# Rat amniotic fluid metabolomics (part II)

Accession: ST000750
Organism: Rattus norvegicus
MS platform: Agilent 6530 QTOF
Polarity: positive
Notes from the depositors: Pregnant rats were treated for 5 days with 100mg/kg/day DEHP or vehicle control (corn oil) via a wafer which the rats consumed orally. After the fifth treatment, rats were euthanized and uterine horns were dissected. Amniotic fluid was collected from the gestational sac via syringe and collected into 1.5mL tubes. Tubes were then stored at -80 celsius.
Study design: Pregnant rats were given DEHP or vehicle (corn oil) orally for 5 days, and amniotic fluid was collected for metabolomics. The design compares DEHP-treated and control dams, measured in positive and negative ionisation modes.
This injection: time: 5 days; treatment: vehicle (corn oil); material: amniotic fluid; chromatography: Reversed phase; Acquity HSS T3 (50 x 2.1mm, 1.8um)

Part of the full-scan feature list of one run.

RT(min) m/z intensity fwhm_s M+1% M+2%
0.13 130.001 2.6e3 7 - -
0.18 170.985 2.2e3 14 - -
0.20 130.005 2.4e3 11 - -
0.33 142.964 4.2e3 4 - -
0.38 126.086 2.4e3 10 - -
0.42 145.036 2.7e3 22 - -
0.42 143.995 2.6e3 14 - -
0.48 141.006 6.4e3 3 - -
0.48 68.982 5.8e3 4 - -
0.48 99.979 3.4e3 3 - -
0.48 213.962 2.1e3 3 - -
0.48 251.160 1.1e4 3 13 -
0.48 128.019 1.0e4 4 - -
0.48 66.019 7.8e3 3 - -
0.48 114.988 7.4e3 3 - -
0.48 142.033 7.0e3 3 - -
0.48 267.013 3.3e3 2 - -
0.48 160.994 2.9e3 2 - -
0.48 129.019 2.8e3 3 - -
0.48 169.046 2.7e3 3 - -
0.48 143.031 2.6e3 4 - -
0.48 156.014 2.6e3 3 - -
0.48 197.989 2.5e3 2 - -
0.48 255.940 2.5e3 3 - -
0.48 89.107 2.3e3 2 - -
0.49 265.015 9.7e3 3 - -
0.49 268.948 3.9e3 2 - -
0.49 266.016 3.6e3 2 - -
0.49 183.966 2.7e3 2 - -
0.50 129.102 1.0e4 3 - -
0.50 129.138 1.0e4 6 - -
0.50 115.087 8.7e3 3 - -
0.50 72.081 5.0e3 6 - -
0.50 70.066 3.0e3 2 - -
0.50 163.107 2.2e3 2 - -
0.50 308.218 1.9e3 4 - -
0.51 237.070 1.1e4 2 - -
0.51 64.016 1.0e4 3 - -
0.52 204.957 1.0e4 3 21 -
0.52 441.034 9.7e3 3 - -
